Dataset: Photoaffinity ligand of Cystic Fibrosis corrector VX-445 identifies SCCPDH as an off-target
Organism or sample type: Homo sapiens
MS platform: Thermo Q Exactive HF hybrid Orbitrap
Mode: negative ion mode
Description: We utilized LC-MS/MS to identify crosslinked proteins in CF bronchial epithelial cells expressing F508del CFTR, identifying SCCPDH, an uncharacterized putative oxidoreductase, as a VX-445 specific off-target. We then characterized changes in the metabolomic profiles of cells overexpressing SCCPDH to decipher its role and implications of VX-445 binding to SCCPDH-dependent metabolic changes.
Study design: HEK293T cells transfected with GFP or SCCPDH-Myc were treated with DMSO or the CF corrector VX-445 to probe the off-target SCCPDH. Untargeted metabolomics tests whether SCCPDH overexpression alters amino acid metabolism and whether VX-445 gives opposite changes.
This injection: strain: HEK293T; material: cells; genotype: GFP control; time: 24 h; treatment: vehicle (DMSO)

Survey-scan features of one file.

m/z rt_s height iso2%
162.838 20 1.3e5 -
106.041 24 1.4e5 -
164.835 26 4.4e4 -
116.928 28 2.3e5 -
106.041 30 1.7e5 -
116.928 32 2.4e5 -
106.041 38 1.3e5 -
116.928 38 2.4e5 -
117.928 41 3.5e4 -
106.040 41 1.2e5 -
106.040 46 1.4e5 -
116.928 49 2.4e5 -
173.926 49 3.0e4 -
106.041 50 9.5e4 -
132.867 50 2.6e5 -
106.041 54 1.1e5 -
115.920 62 5.0e4 -
116.928 69 2.1e5 -
489.278 69 6.7e4 -
447.092 71 3.9e4 -
365.024 71 2.8e4 -
485.069 71 1.3e5 9
589.062 71 5.3e4 -
603.115 71 3.0e4 -
825.110 71 3.7e4 -
557.109 71 2.7e4 -
403.066 72 7.6e4 -
165.040 72 5.6e4 -
223.028 72 2.5e4 -
239.059 72 4.7e4 -
330.046 72 4.6e4 -
421.227 72 3.5e4 -
248.973 72 2.4e4 -
195.999 73 2.3e5 -
259.001 73 6.2e4 -
376.052 73 5.9e4 -
473.283 73 5.7e4 -
273.017 73 5.3e4 -
98.949 73 5.2e4 -
313.079 73 3.0e4 -
293.179 73 9.7e4 -
479.213 73 5.9e4 -
130.992 73 5.4e4 -
297.243 73 4.5e4 -
255.196 73 3.4e4 -
279.164 73 3.3e4 -
208.097 73 2.6e4 -
106.040 74 1.9e5 -
241.010 74 5.3e4 -
309.175 74 4.8e4 -
553.251 74 4.7e4 -
283.080 74 4.0e4 -
207.139 74 3.3e4 -
327.254 74 2.9e4 -
155.143 74 2.7e4 -
337.206 74 2.4e4 -
239.129 74 5.1e4 -
249.149 74 3.7e4 -
171.831 74 3.1e4 -
247.044 74 4.5e4 -
299.259 74 2.4e4 -
417.211 75 6.9e4 -
293.049 75 4.0e4 -
353.200 75 3.1e4 -
435.187 75 1.8e5 -
465.198 75 3.3e4 -
136.862 75 3.0e4 -
269.176 75 2.7e4 -
313.238 75 2.6e4 -
463.219 75 1.5e5 -
255.822 75 1.2e5 -
257.819 75 1.1e5 -
509.224 75 7.4e4 -
213.149 75 6.2e4 -
521.260 75 6.1e4 -
343.212 75 3.6e4 -
451.182 75 3.5e4 -
433.208 75 3.4e4 -
451.218 75 2.9e4 -
313.176 75 2.7e4 -
685.330 75 2.6e4 -
505.011 75 2.6e4 -
134.894 75 2.4e4 -
195.810 76 2.4e5 -
199.804 76 1.5e5 -
169.833 76 7.2e4 -
253.144 76 5.1e4 -
285.207 76 3.7e4 -
259.816 76 3.6e4 -
201.802 76 3.2e4 -
171.831 76 2.8e4 -
271.228 76 2.4e4 -
433.171 76 2.4e4 -
270.171 76 2.4e4 -
209.154 76 2.4e4 -
474.007 76 2.4e4 -
537.256 76 8.9e4 -
293.176 76 8.8e4 -
391.161 76 6.6e4 -
509.260 76 4.2e4 -
243.196 76 2.9e4 -
255.160 76 2.5e4 -
138.019 76 1.6e5 -
423.187 76 4.7e4 -
595.298 76 3.5e4 -
493.266 76 2.4e4 -
611.293 77 3.9e4 -
194.988 77 3.9e4 -
203.001 77 3.7e4 -
271.192 77 3.2e4 -
447.187 77 2.7e4 -
431.192 77 2.4e4 -
193.086 77 2.4e4 -
447.224 77 8.7e4 -
389.182 77 7.2e4 -
449.203 77 4.2e4 -
505.266 77 3.7e4 -
491.214 77 3.4e4 -
405.177 77 3.0e4 -
413.005 77 2.4e4 -
100.933 77 1.5e5 -
241.144 77 5.6e4 -
403.197 77 5.2e4 -
377.145 77 3.9e4 -
257.176 77 3.6e4 -
475.218 77 3.6e4 -
547.021 77 2.6e4 -
461.239 77 2.4e4 -
461.203 77 2.4e4 -
211.097 77 6.6e4 -
435.223 77 4.6e4 -
477.234 77 4.5e4 -
383.015 77 3.9e4 -
403.161 77 2.9e4 -
437.203 77 2.7e4 -
329.197 77 2.4e4 -
243.160 78 9.8e4 -
315.181 78 5.0e4 -
227.129 78 4.7e4 -
373.187 78 4.6e4 -
243.124 78 4.6e4 -
199.133 78 2.8e4 -
435.007 78 2.4e4 -
431.228 78 4.3e4 -
301.166 78 3.4e4 -
215.165 78 5.5e4 -
375.166 78 5.5e4 -
270.207 78 2.6e4 -
373.150 78 2.5e4 -
219.030 78 1.0e5 -
229.144 78 6.2e4 -
335.135 78 4.7e4 -
349.150 78 3.1e4 -
309.153 78 3.0e4 -
185.118 78 2.8e4 -
170.833 78 2.7e4 -
111.044 78 2.4e4 -
188.986 79 5.6e4 -
201.149 79 2.4e4 -
187.006 79 2.1e5 -
121.029 79 1.0e5 -
99.045 79 9.1e4 -
215.128 79 8.1e4 -
167.836 79 7.5e4 -
176.997 79 4.4e4 -
99.926 79 3.1e4 -
421.172 79 2.5e4 -
171.102 79 1.4e5 -
199.097 79 9.9e4 -
215.092 79 8.9e4 -
93.009 79 7.9e4 -
347.135 79 5.4e4 -
283.110 79 5.2e4 -
113.060 79 5.0e4 -
146.987 79 4.3e4 -
239.092 79 4.1e4 -
144.045 79 3.9e4 -
465.018 79 3.7e4 -
337.029 79 3.2e4 -
254.990 79 2.4e4 -
135.044 79 2.4e4 -
106.040 79 1.6e5 -
361.150 79 6.0e4 -
333.119 79 4.5e4 -
146.054 79 4.1e4 -
387.026 79 3.8e4 -
321.119 79 2.6e4 -
303.007 79 2.6e4 -
359.171 79 2.5e4 -
97.066 80 5.3e4 -
187.133 80 4.3e4 -
319.002 80 3.8e4 -
433.011 80 3.6e4 -
319.140 80 3.6e4 -
245.139 80 3.3e4 -
157.086 80 3.1e4 -
287.150 80 2.6e4 -
213.015 80 6.1e4 -
227.092 80 4.8e4 -
347.171 80 3.9e4 -
213.113 80 3.6e4 -
128.996 80 2.7e4 -
365.181 80 2.5e4 -
153.091 80 2.4e4 -
172.991 80 1.2e5 -
407.192 80 6.5e4 -
333.018 80 3.6e4 -
155.107 80 3.6e4 -
307.158 80 2.7e4 -
475.022 80 2.6e4 -
197.081 80 2.6e4 -
301.129 80 2.6e4 -
333.156 81 9.3e4 -
173.118 81 6.8e4 -
305.124 81 4.6e4 -
315.145 81 4.5e4 -
127.039 81 4.3e4 -
257.103 81 3.6e4 -
379.161 81 2.9e4 -
190.993 81 2.7e4 -
142.992 81 2.7e4 -
539.271 81 2.5e4 -
162.982 81 4.0e4 -
421.208 81 3.4e4 -
201.113 81 1.4e5 -
345.155 81 1.3e5 -
241.108 81 1.1e5 -
317.160 81 7.4e4 -
493.229 81 6.6e4 -
87.009 81 6.2e4 -
155.071 81 5.8e4 -
415.021 81 3.1e4 -
447.027 81 2.9e4 -
139.076 81 2.5e4 -
369.035 81 2.4e4 -
317.124 82 1.1e5 -
289.129 82 8.7e4 -
391.197 82 6.9e4 -
271.119 82 4.5e4 -
363.166 82 3.2e4 -
418.996 82 2.6e4 -
473.004 82 2.4e4 -
419.192 82 1.1e5 -
257.139 82 4.4e4 -
465.234 82 4.4e4 -
481.229 82 4.0e4 -
393.177 82 3.1e4 -
230.988 82 2.5e4 -
273.134 82 7.9e4 -
154.992 82 3.2e4 -
321.018 82 2.5e4 -
228.160 83 1.2e5 -
108.045 83 3.3e4 -
185.081 83 7.6e4 -
135.970 83 7.0e4 -
331.140 84 4.3e4 -
125.096 84 3.0e4 -
214.144 84 1.2e5 -
159.102 84 4.8e4 -
180.878 84 3.5e4 -
329.161 84 3.3e4 -
169.086 84 3.0e4 -
236.096 84 8.0e4 -
287.114 85 3.1e4 -
741.551 85 4.6e4 -
106.040 86 1.2e5 -
223.020 86 2.5e4 -
178.880 86 1.3e5 -
740.548 86 1.2e5 -
170.985 86 9.4e4 -
180.878 86 5.6e4 -
160.062 86 2.4e4 -
259.119 86 7.3e4 -
482.176 86 4.8e4 -
172.982 86 3.0e4 -
173.081 87 2.3e5 -
155.873 87 9.4e4 -
215.092 87 7.0e4 -
144.991 87 5.9e4 -
200.129 87 3.4e4 -
171.066 87 5.8e4 -
261.134 87 5.4e4 -
157.872 87 3.2e4 -
225.007 87 2.4e4 -
255.087 87 5.1e4 -
443.016 87 2.6e4 -
453.018 87 2.4e4 -
776.546 88 7.9e4 -
802.563 88 3.8e4 -
694.431 88 3.3e4 -
499.004 88 2.8e4 -
545.025 88 2.8e4 -
527.035 88 2.6e4 -
528.273 88 8.5e4 -
552.274 88 6.0e4 -
478.257 88 6.0e4 -
481.013 88 4.8e4 -
797.606 88 4.7e4 -
566.310 88 4.1e4 -
513.019 88 3.7e4 -
568.326 88 3.2e4 -
509.288 88 2.9e4 -
287.084 88 2.8e4 -
540.331 88 1.3e5 -
566.347 88 9.1e4 -
483.152 88 8.8e4 -
93.034 88 8.7e4 -
371.059 88 7.0e4 -
572.384 88 6.5e4 -
241.072 88 6.5e4 -
511.183 88 5.2e4 -
249.078 88 4.4e4 -
364.995 88 4.3e4 -
229.108 88 3.7e4 -
444.995 88 3.4e4 -
554.289 88 3.2e4 -
526.352 88 3.1e4 -
563.016 88 3.0e4 -
477.038 88 3.0e4 -
526.258 88 2.8e4 -
409.236 88 2.7e4 -
301.121 88 2.5e4 -
156.066 88 2.5e4 -
480.310 88 2.4e4 -
506.289 88 2.1e5 -
485.338 88 1.9e5 -
186.113 88 1.0e5 -
199.170 88 8.6e4 -
391.289 88 8.2e4 -
594.342 88 7.0e4 -
115.076 88 6.3e4 -
449.007 88 6.1e4 -
226.978 88 6.1e4 -
445.031 88 4.4e4 -
777.550 88 3.6e4 -
459.011 88 3.5e4 -
491.017 88 3.3e4 -
415.005 88 3.2e4 -
362.992 88 3.2e4 -
568.363 88 3.1e4 -
466.997 88 3.0e4 -
477.002 88 3.0e4 -
434.991 88 2.7e4 -
530.289 88 2.6e4 -
409.272 88 2.5e4 -
207.012 89 1.8e5 -
463.022 89 6.2e4 -
427.005 89 4.4e4 -
538.315 89 4.3e4 -
495.029 89 4.0e4 -
285.126 89 3.3e4 -
509.008 89 3.2e4 -
473.026 89 2.8e4 -
173.046 89 2.8e4 -
531.010 89 2.6e4 -
412.989 89 2.4e4 -
132.867 89 1.5e5 -
224.803 89 1.2e5 -
417.000 89 6.1e4 -
226.801 89 6.0e4 -
478.294 89 5.3e4 -
185.027 89 3.2e4 -
409.014 89 2.9e4 -
421.105 89 2.4e4 -
399.010 89 9.2e4 -
431.016 89 7.3e4 -
171.011 89 6.1e4 -
394.998 89 4.3e4 -
377.008 89 4.2e4 -
316.739 89 4.0e4 -
441.020 89 2.9e4 -
350.992 89 2.4e4 -
365.008 89 2.4e4 -
137.024 89 2.3e5 -
159.065 89 1.9e5 -
126.904 89 1.1e5 -
599.321 89 8.9e4 -
367.003 89 8.6e4 -
381.019 89 7.2e4 -
384.994 89 5.7e4 -
334.997 89 5.4e4 -
413.025 89 4.7e4 -
524.299 89 4.3e4 -
597.305 89 3.2e4 -
302.991 89 3.1e4 -
127.076 89 3.0e4 -
123.901 89 2.5e4 -
345.002 89 2.5e4 -
349.013 90 5.7e4 -
317.007 90 4.5e4 -
199.006 90 4.3e4 -
382.999 90 2.9e4 -
252.994 90 2.6e4 -
427.041 90 2.5e4 -
395.035 90 2.4e4 -
307.112 90 1.1e5 -
379.003 90 2.4e4 -
115.039 90 6.8e4 -
127.000 90 2.9e4 -
363.029 90 2.7e4 -
